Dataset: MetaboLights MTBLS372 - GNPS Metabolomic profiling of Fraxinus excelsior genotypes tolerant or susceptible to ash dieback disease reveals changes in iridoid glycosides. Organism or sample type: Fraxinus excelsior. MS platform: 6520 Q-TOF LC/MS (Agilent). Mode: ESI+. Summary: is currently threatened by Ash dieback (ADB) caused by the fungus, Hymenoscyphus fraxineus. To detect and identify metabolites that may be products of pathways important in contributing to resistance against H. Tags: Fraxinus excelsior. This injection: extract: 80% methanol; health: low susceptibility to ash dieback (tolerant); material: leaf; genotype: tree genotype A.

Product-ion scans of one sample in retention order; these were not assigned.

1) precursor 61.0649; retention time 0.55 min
VS (over 70%): m/z 40.4952, 41.0393, 43.0544
M (10 to 30%): m/z 42.0424, 43.0164, 48.0147, 53.2491
W (up to 10%): m/z 43.1031, 47.5082

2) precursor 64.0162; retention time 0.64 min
VS (over 70%): m/z 53.0204
M (10 to 30%): m/z 40.0145, 47.0521, 53.0574
W (up to 10%): m/z 40.7043, 45.0377, 49.9879, 60.1452

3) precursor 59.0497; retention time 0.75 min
VS (over 70%): m/z 59.0500
M (10 to 30%): m/z 40.4961
W (up to 10%): m/z 41.0398, 42.0334, 42.0630, 43.0173, 44.0136

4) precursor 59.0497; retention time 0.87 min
VS (over 70%): m/z 59.0496
M (10 to 30%): m/z 40.4929
W (up to 10%): m/z 41.0377, 41.4741, 42.0321, 42.0462, 43.0171, 43.0482, 48.9981

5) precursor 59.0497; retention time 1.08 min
VS (over 70%): m/z 59.0499
M (10 to 30%): m/z 40.4933, 41.0384
W (up to 10%): m/z 40.5301, 40.5495, 42.4891, 43.0173, 43.0528, 44.0226

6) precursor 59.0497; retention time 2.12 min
VS (over 70%): m/z 59.0493
M (10 to 30%): m/z 40.4930
W (up to 10%): m/z 41.0400, 42.0366, 43.0162, 44.0325, 57.0465

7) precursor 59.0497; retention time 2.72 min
VS (over 70%): m/z 59.0498
M (10 to 30%): m/z 41.0386
W (up to 10%): m/z 40.4931, 40.9991, 42.0327, 42.0546, 43.0545, 44.0114

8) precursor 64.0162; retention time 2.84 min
VS (over 70%): m/z 46.5094, 53.0186
M (10 to 30%): m/z 49.9868
W (up to 10%): m/z 41.3265, 47.0147

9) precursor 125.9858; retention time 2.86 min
VS (over 70%): m/z 84.9606
S (30 to 70%): m/z 68.9816, 83.0340
M (10 to 30%): m/z 110.0114
W (up to 10%): m/z 40.9709, 42.0330, 42.9803, 47.0507, 58.9627, 60.0453, 70.9802, 81.0181, 84.0095, 84.0343, 85.0236, 86.0032, 95.9966, 100.9524, 111.0038

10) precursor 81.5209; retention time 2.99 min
VS (over 70%): m/z 42.0345
W (up to 10%): m/z 43.0255, 43.0534, 53.0184

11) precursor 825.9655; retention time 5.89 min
VS (over 70%): m/z 825.9642
W (up to 10%): m/z 136.8940, 245.8874, 249.9605, 303.9587, 368.1125, 399.9322, 421.1661, 428.6923, 471.4403, 473.0512, 482.3997, 490.8036, 525.0385, 579.5829, 611.8485, 675.9331, 683.1732, 726.6879, 816.6271, 821.7633, 822.8273

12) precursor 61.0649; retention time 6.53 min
VS (over 70%): m/z 40.4955, 43.0557
M (10 to 30%): m/z 40.9856, 41.0381
W (up to 10%): m/z 40.5338, 40.5526, 42.1227, 43.5492, 45.3646, 58.2747, 58.9436

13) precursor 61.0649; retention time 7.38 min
VS (over 70%): m/z 40.4925
S (30 to 70%): m/z 43.0548
M (10 to 30%): m/z 41.0387
W (up to 10%): m/z 40.8466, 41.0572, 43.1121, 58.6913

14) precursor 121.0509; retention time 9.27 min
VS (over 70%): m/z 121.0485
M (10 to 30%): m/z 43.0522, 94.0364
W (up to 10%): m/z 40.0207, 41.0376, 44.0518, 52.0160, 61.0058, 61.0386, 62.0642, 67.0266, 83.9473, 93.0679, 104.0461, 106.0509

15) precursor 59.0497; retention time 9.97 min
VS (over 70%): m/z 59.0493
M (10 to 30%): m/z 40.4957
W (up to 10%): m/z 41.0384, 42.0364, 43.0136, 43.0517, 43.0684

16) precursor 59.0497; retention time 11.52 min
VS (over 70%): m/z 59.0494
M (10 to 30%): m/z 41.0395
W (up to 10%): m/z 40.4951, 40.5127, 42.0378, 43.0520, 45.0575

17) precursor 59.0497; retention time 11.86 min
VS (over 70%): m/z 59.0502
M (10 to 30%): m/z 40.4944, 41.0394
W (up to 10%): m/z 42.0349, 42.0563, 43.0524, 56.9621

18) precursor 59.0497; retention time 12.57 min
VS (over 70%): m/z 59.0503
M (10 to 30%): m/z 40.4939
W (up to 10%): m/z 41.0376, 42.0347, 43.0190, 44.0268

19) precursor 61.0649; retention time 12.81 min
VS (over 70%): m/z 43.0541
S (30 to 70%): m/z 40.4931
M (10 to 30%): m/z 41.5129, 43.0979

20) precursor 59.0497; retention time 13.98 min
VS (over 70%): m/z 59.0495
M (10 to 30%): m/z 40.4940, 41.0381
W (up to 10%): m/z 41.0693, 41.4903, 43.0172, 44.0100

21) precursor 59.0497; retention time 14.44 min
VS (over 70%): m/z 59.0507
M (10 to 30%): m/z 41.0410, 43.0560
W (up to 10%): m/z 40.4918, 42.0396, 43.0172, 43.1156, 46.5070

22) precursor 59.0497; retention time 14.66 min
VS (over 70%): m/z 59.0491
M (10 to 30%): m/z 40.4945, 41.0398
W (up to 10%): m/z 42.0359, 43.0184, 43.0536, 44.0198, 44.0455

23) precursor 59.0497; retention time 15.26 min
VS (over 70%): m/z 59.0496
M (10 to 30%): m/z 42.0352
W (up to 10%): m/z 40.4929, 40.5334, 41.0371, 41.0873, 42.0646, 43.0238, 45.1719

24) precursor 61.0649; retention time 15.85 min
VS (over 70%): m/z 40.4948, 43.0530
S (30 to 70%): m/z 44.0159, 47.0162
M (10 to 30%): m/z 43.1148, 44.0375
W (up to 10%): m/z 40.5523, 41.0462

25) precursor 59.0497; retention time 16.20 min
VS (over 70%): m/z 59.0502
M (10 to 30%): m/z 40.4929, 41.0383
W (up to 10%): m/z 40.5204, 41.0698, 42.0375, 42.4889, 43.0173, 43.0536

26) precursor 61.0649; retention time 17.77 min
VS (over 70%): m/z 40.4934, 43.0559
S (30 to 70%): m/z 41.0366, 49.0024
M (10 to 30%): m/z 40.5219, 42.4892, 42.5199, 42.9854
W (up to 10%): m/z 40.5375, 40.5848, 40.6662, 40.8556, 42.5354, 43.2518, 44.1369, 49.0441, 49.1201, 49.1447

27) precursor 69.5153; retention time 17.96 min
VS (over 70%): m/z 55.0559
S (30 to 70%): m/z 42.0348, 43.0540
M (10 to 30%): m/z 40.4969, 43.0190, 49.0036, 53.0186
W (up to 10%): m/z 40.9852, 41.0391, 45.0298, 48.4778, 48.6506, 49.2913, 49.5486, 55.1222

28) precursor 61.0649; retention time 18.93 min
VS (over 70%): m/z 40.4938, 43.0522
S (30 to 70%): m/z 41.0394, 44.0093
M (10 to 30%): m/z 41.1165, 44.0280, 58.1141, 61.0650
W (up to 10%): m/z 40.8479, 41.1445, 41.2805, 43.2427, 43.5890

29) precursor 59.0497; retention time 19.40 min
VS (over 70%): m/z 59.0504
M (10 to 30%): m/z 41.0392
W (up to 10%): m/z 40.4985, 41.0701, 42.0390, 43.0186, 43.0550, 44.0104

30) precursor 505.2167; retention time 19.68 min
VS (over 70%): m/z 188.0693
M (10 to 30%): m/z 189.0729, 205.0964
W (up to 10%): m/z 146.0578, 206.0980
